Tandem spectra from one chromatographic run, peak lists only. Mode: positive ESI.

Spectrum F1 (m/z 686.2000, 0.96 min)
- 431.089 100
- 429.157 43
- 430.176 38
- 355.116 20
- 357.095 16
- 343.104 13
- 447.149 7
- 356.160 6
- 371.135 5
- 677.804 5
- 623.156 5
- 668.769 5
- 341.132 4
- 341.947 3
- 432.077 3
- 358.329 3
- 445.977 3
- 628.428 3
- 281.099 2
- 207.009 2
- 359.830 2
- 574.408 2
- 598.873 2
- 328.178 2
- 649.889 2
- 428.041 2
- 359.013 2
- 297.265 2
- 651.502 1
- 295.008 1
- 353.313 1
- 572.488 1
- 147.123 1
- 488.937 1
- 654.339 1
- 361.026 1

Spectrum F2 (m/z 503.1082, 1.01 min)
- 281.049 100
- 485.530 28
- 484.579 24
- 415.114 24
- 439.277 21
- 492.345 21
- 440.408 20
- 486.456 15
- 341.193 14
- 461.853 13
- 423.776 12
- 354.145 10
- 343.348 10
- 300.208 9
- 447.200 9
- 368.324 8
- 299.094 8
- 494.842 8
- 228.773 6
- 400.254 6
- 221.072 6
- 328.093 6
- 374.149 6
- 468.389 5
- 426.363 5
- 445.044 5
- 442.796 5
- 365.186 5
- 194.022 5
- 429.078 5
- 467.362 5
- 475.958 4
- 383.285 4
- 432.172 4
- 362.432 3
- 352.286 3

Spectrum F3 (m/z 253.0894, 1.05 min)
- 235.184 100
- 209.034 31
- 195.104 21
- 217.096 14
- 197.124 11
- 175.034 10
- 236.088 9
- 193.001 8
- 111.116 8
- 121.052 8
- 151.188 8
- 125.101 7
- 210.070 6
- 211.046 5
- 178.026 5
- 211.881 4
- 169.045 4
- 179.182 4
- 165.116 3
- 195.791 3
- 221.172 3
- 137.090 3
- 237.263 3
- 199.184 3
- 177.044 3
- 99.082 3
- 95.118 3
- 180.201 2
- 113.055 2
- 233.099 2
- 160.933 1
- 176.034 1
- 141.060 1
- 251.096 1
- 139.050 1

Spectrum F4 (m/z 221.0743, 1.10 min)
- 203.087 100
- 161.109 95
- 176.027 75
- 180.053 67
- 179.166 45
- 165.125 28
- 203.992 22
- 162.044 21
- 178.195 17
- 144.814 14
- 162.961 12
- 149.128 10
- 194.244 7
- 79.006 7
- 97.094 6
- 151.080 5
- 123.096 5
- 146.961 5
- 107.057 5
- 159.964 4
- 175.215 4
- 135.964 3
- 177.160 3

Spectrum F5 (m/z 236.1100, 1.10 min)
- 151.029 100
- 169.040 21
- 179.035 8
- 212.897 7
- 211.895 5
- 149.013 3
- 168.015 3
- 193.884 3
- 222.894 2
- 135.926 2
- 166.016 2
- 98.975 2
- 165.140 2
- 189.882 1
- 183.232 1

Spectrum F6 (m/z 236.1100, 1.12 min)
- 218.214 100
- 219.026 92
- 176.039 86
- 195.075 68
- 159.017 65
- 192.133 42
- 191.163 30
- 195.955 24
- 194.158 20
- 151.060 19
- 156.984 19
- 176.831 18
- 190.000 17
- 154.003 13
- 179.032 12
- 133.019 12
- 152.050 10
- 201.241 9
- 164.005 9
- 181.045 8
- 95.047 7
- 155.837 7
- 136.008 6
- 122.004 6
- 97.068 5
- 72.083 5
- 107.045 5

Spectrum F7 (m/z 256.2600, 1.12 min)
- 256.264 100
- 187.038 12
- 233.900 11
- 98.976 9
- 215.889 7
- 232.888 5
- 214.953 2
- 115.964 2
- 223.049 2
- 250.899 1
- 169.027 1
- 195.043 1
- 231.906 1
- 154.004 1
- 213.053 1
- 225.065 1
- 251.910 1
- 102.092 1
- 240.096 1
- 192.873 1
- 210.882 1
- 197.057 1
- 109.100 1
- 148.982 1
- 166.203 1
- 143.934 1
- 142.896 1

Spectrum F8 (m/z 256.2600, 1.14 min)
- 238.164 100
- 215.862 58
- 239.196 24
- 196.974 16
- 214.957 15
- 200.207 14
- 228.045 13
- 220.202 11
- 100.117 9
- 233.026 8
- 212.146 8
- 211.141 8
- 253.016 8
- 214.100 8
- 225.957 7
- 192.866 7
- 168.895 7
- 170.016 7
- 209.068 6
- 221.213 5
- 195.939 5
- 172.051 5
- 158.022 4
- 86.100 4
- 212.964 4
- 150.102 3
- 126.027 3
- 233.967 3
- 154.056 3
- 107.011 3
- 139.033 3
- 124.114 2
- 201.020 2
- 99.083 1

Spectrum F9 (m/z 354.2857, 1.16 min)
- 103.038 100
- 175.061 71
- 337.200 43
- 336.247 20
- 313.801 19
- 267.010 9
- 312.898 7
- 291.333 7
- 309.179 6
- 293.787 4
- 311.022 4
- 282.971 3
- 218.190 2
- 312.232 2
- 318.235 2
- 284.956 2
- 296.190 2
- 252.216 2
- 151.043 1
- 308.150 1
- 319.287 1
- 201.085 1
- 194.993 1
- 228.236 1
- 87.088 1
- 302.339 1
- 310.302 1
- 350.181 1
- 219.109 1
- 290.087 1
- 135.090 1
- 192.159 1

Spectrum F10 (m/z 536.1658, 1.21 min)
- 299.062 100
- 281.051 77
- 149.045 55
- 415.037 47
- 344.977 23
- 359.029 16
- 167.055 13
- 221.084 11
- 223.064 11
- 341.018 8
- 326.966 6
- 239.095 5
- 147.065 4
- 225.043 3
- 355.071 2
- 503.108 2
- 283.034 1
- 297.081 1

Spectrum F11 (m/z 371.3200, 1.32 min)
- 259.199 100
- 129.011 38
- 241.137 36
- 355.071 32
- 146.979 31
- 329.073 12
- 354.233 8
- 353.138 7
- 330.000 6
- 195.100 4
- 111.064 4
- 330.980 4
- 294.990 3
- 328.322 2
- 101.114 2
- 271.262 2
- 327.279 2
- 302.374 1
- 362.828 1
- 315.236 1
- 280.211 1
- 177.001 1
- 268.292 1
- 326.283 1
- 309.323 1
- 205.077 1
- 269.064 1

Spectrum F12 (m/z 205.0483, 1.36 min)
- 163.891 100
- 187.049 20
- 144.994 19
- 161.163 14
- 177.082 11
- 149.095 10
- 163.081 4
- 146.082 4
- 187.939 4
- 135.077 4
- 121.075 4
- 202.098 4
- 95.091 3
- 132.886 3
- 181.985 2
- 190.071 2
- 161.979 1
- 116.071 1
- 143.026 1
- 186.054 1
- 152.137 1

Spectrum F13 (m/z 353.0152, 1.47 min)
- 335.202 100
- 293.008 31
- 307.361 21
- 151.154 18
- 289.156 16
- 336.143 10
- 125.013 9
- 281.852 9
- 334.022 9
- 123.049 9
- 287.893 8
- 279.228 8
- 98.035 7
- 287.287 7
- 113.071 6
- 108.109 6
- 322.811 5
- 255.114 5
- 222.198 5
- 209.224 5
- 207.247 5
- 239.853 5
- 137.120 4
- 139.050 4
- 182.187 4
- 233.230 4
- 165.200 4
- 312.667 4
- 99.096 4
- 255.991 3
- 280.912 3
- 295.144 3
- 101.067 3
- 269.022 3
- 308.220 3
- 289.867 3

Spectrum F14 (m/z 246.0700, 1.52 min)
- 203.033 100
- 186.054 14
- 201.017 9
- 158.022 7

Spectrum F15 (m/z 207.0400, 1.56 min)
- 189.122 100
- 147.172 33
- 161.169 26
- 171.187 20
- 179.200 13
- 190.202 10
- 166.014 10
- 180.140 6
- 113.133 3
- 125.143 3

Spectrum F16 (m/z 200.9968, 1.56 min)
- 159.970 100
- 157.027 58
- 142.004 34
- 177.981 29
- 159.007 27
- 160.014 19
- 118.968 17
- 170.010 10
- 173.993 9
- 100.957 9
- 133.991 8
- 185.033 8
- 125.972 8
- 115.981 7
- 140.996 7
- 175.038 7
- 136.954 6
- 139.988 6
- 114.115 4
- 154.965 2
- 98.961 1
- 118.943 1
- 116.972 1
- 128.963 1

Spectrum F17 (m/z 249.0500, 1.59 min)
- 205.028 100
- 203.012 43
- 159.023 20
- 206.030 10
- 207.064 9
- 173.013 8
- 161.002 7
- 163.017 5
- 161.038 5
- 187.018 5
- 189.033 4
- 145.007 4
- 145.028 4
- 143.999 3
- 189.054 3
- 177.033 2
- 143.011 2
- 204.014 2
- 161.096 2
- 116.996 2
- 142.991 1

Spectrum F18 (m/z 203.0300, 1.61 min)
- 203.033 100
- 142.159 48
- 159.023 44
- 201.017 41
- 161.968 27
- 162.006 21
- 143.999 20
- 159.043 15
- 161.002 13
- 159.007 12
- 161.022 11
- 180.017 9
- 143.163 9
- 171.018 8
- 179.978 8
- 157.027 8
- 144.019 6
- 159.990 6
- 143.012 6
- 187.029 5
- 175.989 5
- 177.033 5
- 172.005 4
- 127.968 3
- 142.991 3
- 184.206 3
- 162.030 3
- 120.965 3
- 119.995 3
- 141.983 3
- 187.049 3
- 140.996 2
- 142.004 2
- 146.154 2
- 160.014 2
- 133.975 2

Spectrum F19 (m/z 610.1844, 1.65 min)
- 355.070 100
- 285.010 31
- 221.085 28
- 299.062 18
- 149.045 16
- 239.095 14
- 281.052 12
- 400.986 10
- 415.037 8
- 418.996 7
- 344.978 4
- 266.999 4
- 167.055 4
- 425.327 3
- 225.043 2
- 489.053 2
- 373.081 2
- 339.037 1
- 326.968 1

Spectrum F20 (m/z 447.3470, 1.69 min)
- 289.037 100
- 141.117 70
- 431.100 60
- 307.182 36
- 85.034 12
- 343.106 6
- 149.072 5
- 429.376 5
- 406.190 5
- 432.137 5
- 389.140 4
- 167.015 4
- 430.155 4
- 402.203 3
- 382.937 3
- 384.209 2
- 358.209 2
- 361.062 2
- 366.231 2
- 307.977 2
- 355.185 2
- 252.194 2
- 303.077 2
- 393.996 2
- 250.729 2
- 275.014 1
- 152.002 1
- 181.020 1
- 279.143 1
- 224.170 1
- 374.312 1
- 376.151 1
- 405.175 1

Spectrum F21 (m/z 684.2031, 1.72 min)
- 359.029 100
- 341.018 64
- 355.070 55
- 221.084 35
- 429.089 33
- 149.045 27
- 225.043 26
- 285.010 19
- 239.094 18
- 299.062 13
- 281.051 10
- 400.986 10
- 167.056 7
- 223.063 5
- 418.993 4
- 475.005 4
- 295.100 3
- 207.034 3
- 266.997 3
- 106.850 3
- 652.241 3
- 517.104 3
- 293.942 2
- 581.881 2
- 542.399 2
- 339.047 2
- 93.127 2
- 482.420 2
- 111.952 2
- 119.019 2
- 152.021 2

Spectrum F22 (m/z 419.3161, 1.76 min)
- 275.104 100
- 127.032 45
- 293.241 33
- 378.809 13
- 148.989 12
- 374.227 8
- 401.121 8
- 402.055 6
- 356.399 6
- 360.184 5
- 246.129 4
- 361.220 4
- 373.430 3
- 375.131 3
- 359.033 3
- 184.212 2
- 383.174 2
- 410.224 2
- 344.386 2
- 379.699 2
- 352.814 2
- 151.182 2
- 377.851 2
- 202.163 2
- 384.077 2
- 169.170 2
- 314.763 2
- 230.097 2
- 335.258 2
- 240.980 1
- 263.193 1
- 141.183 1
- 365.990 1
- 338.314 1
- 276.259 1
- 247.104 1

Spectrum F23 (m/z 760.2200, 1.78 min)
- 505.175 100
- 281.113 84
- 575.544 44
- 282.072 44
- 429.090 41
- 283.022 41
- 504.239 34
- 431.207 32
- 355.129 31
- 430.225 22
- 356.134 21
- 503.204 19
- 371.167 14
- 342.090 14
- 679.664 14
- 341.084 10
- 742.832 9
- 357.071 9
- 269.114 6
- 415.155 6
- 431.867 5
- 267.065 5
- 451.281 4
- 697.646 4
- 658.793 4
- 646.418 4
- 443.375 4
- 284.189 4
- 719.462 3
- 576.405 3
- 673.612 3
- 251.123 3
- 495.398 3
- 307.279 3
- 222.089 3
- 285.200 3

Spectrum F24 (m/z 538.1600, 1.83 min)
- 301.059 100
- 149.045 89
- 417.035 85
- 299.062 82
- 283.048 79
- 281.051 64
- 300.062 37
- 151.042 29
- 282.051 27
- 346.974 24
- 167.056 23
- 361.026 20
- 344.974 15
- 416.037 13
- 221.085 12
- 343.016 12
- 345.976 10
- 223.067 9
- 357.069 8
- 150.045 8
- 415.039 8
- 239.095 8
- 169.053 8
- 225.046 8
- 147.066 7
- 328.963 7
- 359.031 7
- 341.017 5
- 326.968 5
- 504.237 4
- 344.906 4
- 299.009 4
- 458.420 4
- 173.153 3
- 105.913 3
- 125.052 3

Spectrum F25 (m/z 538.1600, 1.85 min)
- 521.133 100
- 505.153 43
- 520.441 14
- 283.072 14
- 281.051 10
- 282.134 5
- 521.831 3
- 503.527 1

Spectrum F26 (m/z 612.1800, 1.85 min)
- 357.068 100
- 355.070 63
- 356.071 39
- 221.084 35
- 285.010 23
- 287.007 22
- 149.045 21
- 299.062 17
- 223.080 15
- 402.983 14
- 417.035 13
- 301.059 12
- 286.009 10
- 283.050 9
- 239.095 9
- 420.994 8
- 241.091 8
- 281.050 7
- 346.975 7
- 167.055 7
- 300.065 6
- 282.054 5
- 400.978 4
- 416.039 4
- 433.940 4
- 279.950 4
- 300.338 3
- 108.108 3
- 195.204 3
- 302.877 3
- 248.898 3
- 162.122 3

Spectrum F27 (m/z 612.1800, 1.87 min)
- 357.023 100
- 355.025 67
- 356.029 39
- 579.103 13
- 595.201 11
- 594.261 9
- 221.022 8
- 283.022 6
- 371.124 5
- 373.110 5
- 357.808 3
- 570.626 3
- 281.034 3
- 566.481 3
- 416.986 2
- 282.060 2
- 427.293 2
- 223.030 2
- 268.947 2
- 222.012 2
- 531.474 2
- 479.297 2
- 552.802 1
- 426.032 1
- 554.681 1
- 372.113 1
- 469.507 1
- 521.489 1
- 493.398 1

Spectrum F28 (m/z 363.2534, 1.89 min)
- 246.984 100
- 99.071 29
- 265.137 21
- 148.898 13
- 345.195 7
- 346.157 6
- 204.982 4
- 321.878 4
- 320.839 3
- 327.059 3
- 233.067 3
- 153.146 2
- 249.097 2
- 332.841 2
- 323.001 2
- 280.971 2
- 354.893 2
- 273.721 1
- 165.105 1
- 300.180 1
- 139.062 1
- 299.190 1

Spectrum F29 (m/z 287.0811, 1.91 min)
- 177.047 100
- 226.972 28
- 269.093 25
- 204.952 19
- 270.253 16
- 222.964 6
- 270.915 4
- 213.138 4
- 225.015 3
- 186.030 3
- 178.069 3
- 227.956 3
- 151.109 2
- 180.185 2
- 173.180 2
- 170.154 2
- 161.902 2
- 119.131 2
- 241.179 2
- 163.107 2
- 244.240 2
- 110.958 1
- 242.235 1
- 231.107 1
- 259.087 1
- 217.048 1
- 259.952 1
- 182.850 1

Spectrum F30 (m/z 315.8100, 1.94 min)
- 299.126 100
- 274.996 69
- 271.212 69
- 298.121 66
- 241.183 52
- 253.199 52
- 274.215 46
- 297.125 41
- 270.234 38
- 269.150 29
- 242.083 26
- 250.270 18
- 258.172 17
- 273.267 17
- 281.204 16
- 231.078 16
- 256.114 15
- 254.236 14
- 163.024 14
- 207.160 12
- 182.962 12
- 208.078 11
- 246.004 11
- 265.215 10
- 135.147 10
- 190.065 9
- 204.038 9
- 202.149 9
- 214.176 8
- 238.891 7
- 185.076 7
- 116.024 6
- 210.783 6
- 158.193 5
- 235.267 5
- 200.140 5

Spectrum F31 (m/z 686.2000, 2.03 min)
- 431.042 100
- 429.096 49
- 430.067 41
- 357.006 18
- 342.987 14
- 355.034 11
- 340.966 10
- 356.015 8
- 371.119 7
- 341.891 4
- 667.752 4
- 668.561 4
- 445.160 4
- 221.122 3
- 669.496 3
- 222.166 3
- 653.342 3
- 431.859 3
- 588.450 2
- 297.102 2
- 447.070 2
- 645.638 2
- 227.083 2
- 656.918 2
- 552.420 2
- 569.467 2
- 655.559 2
- 268.124 2
- 373.208 2
- 353.424 2
- 641.793 1
- 207.031 1
- 589.296 1
- 651.082 1
- 360.088 1
- 283.129 1

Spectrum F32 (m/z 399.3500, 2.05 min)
- 255.083 100
- 273.125 17
- 299.153 16
- 129.023 10
- 381.207 10
- 357.831 6
- 358.737 5
- 341.040 4
- 354.301 4
- 111.069 3
- 199.040 3
- 382.297 2
- 241.223 2
- 101.087 2
- 269.225 2
- 255.984 1
- 287.235 1
- 338.384 1
- 188.980 1

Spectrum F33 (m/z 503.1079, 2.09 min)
- 281.041 100
- 415.120 30
- 221.090 27
- 341.047 26
- 480.794 17
- 485.167 15
- 299.058 14
- 439.226 13
- 457.322 13
- 459.450 10
- 440.341 10
- 484.409 9
- 362.186 8
- 285.193 8
- 422.331 7
- 486.021 7
- 300.343 6
- 445.473 6
- 379.297 5
- 378.090 4
- 211.256 4
- 231.116 4
- 351.250 3
- 232.090 3
- 441.867 3
- 229.195 3
- 418.997 3
- 355.398 3
- 146.929 2
- 457.922 2
- 431.106 2
- 314.268 2
- 162.027 2
- 389.357 2
- 461.848 2
- 442.800 1

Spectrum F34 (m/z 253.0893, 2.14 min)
- 235.119 100
- 217.193 24
- 194.929 24
- 211.043 20
- 197.103 14
- 193.153 12
- 177.013 10
- 94.993 10
- 175.168 10
- 235.978 8
- 225.173 8
- 209.128 8
- 121.103 6
- 169.072 6
- 147.047 5
- 137.135 4
- 155.090 4
- 133.029 3
- 125.139 3
- 182.073 3
- 59.084 3
- 195.853 2
- 211.996 2
- 119.110 2
- 97.018 2
- 208.235 2
- 113.058 1
- 107.053 1
- 151.956 1
- 165.029 1

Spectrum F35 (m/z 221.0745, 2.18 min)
- 179.061 100
- 203.197 57
- 161.023 31
- 137.102 17
- 176.048 14
- 180.049 9
- 204.202 6
- 154.137 4
- 153.182 3
- 139.047 3
- 163.104 3
- 121.132 2
- 124.845 2
- 194.206 2
- 149.074 2
- 173.024 1
- 151.184 1

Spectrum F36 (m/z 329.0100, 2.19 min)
- 98.984 100
- 174.992 20
- 176.989 12
- 253.000 3
- 269.862 1

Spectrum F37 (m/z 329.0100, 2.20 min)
- 253.000 100
- 251.065 40
- 175.116 11
- 311.177 9
- 269.194 6
- 177.107 5
- 252.145 5
- 187.125 3
- 253.776 3
- 287.707 3
- 284.258 2
- 272.249 2
- 98.996 2
- 312.113 2
- 270.128 2
- 179.113 1

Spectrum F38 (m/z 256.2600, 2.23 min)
- 215.849 100
- 238.219 96
- 239.178 48
- 221.202 21
- 220.189 13
- 179.175 11
- 128.166 8
- 211.090 8
- 209.756 6
- 99.024 6
- 195.165 6
- 123.005 5
- 81.093 3
- 214.041 3
- 108.108 2

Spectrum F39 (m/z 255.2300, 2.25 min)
- 237.120 100
- 219.232 17
- 213.869 11
- 199.132 6
- 227.126 5
- 149.044 4
- 211.026 4
- 197.119 4
- 185.154 4
- 209.210 4
- 169.211 4
- 137.121 3
- 123.162 3
- 177.124 3
- 109.051 3
- 171.093 3
- 183.067 2
- 237.944 2
- 95.094 2
- 191.134 2
- 167.051 2
- 214.844 2
- 153.187 1
- 159.011 1
- 222.894 1
- 155.175 1
- 183.995 1

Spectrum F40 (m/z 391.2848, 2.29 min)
- 279.074 100
- 148.955 90
- 113.054 33
- 261.006 31
- 166.917 19
- 373.372 3
- 279.976 3
- 346.202 2
- 331.088 1
- 328.204 1

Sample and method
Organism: Mus musculus
Instrument: LTQ Orbitrap Velos
Material: lung
Method: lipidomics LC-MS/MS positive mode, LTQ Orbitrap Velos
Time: 4 days
Title: Mouse lung lipidome response to a wild type infectious clone of H7N9 Influenza virus and mutants
Repository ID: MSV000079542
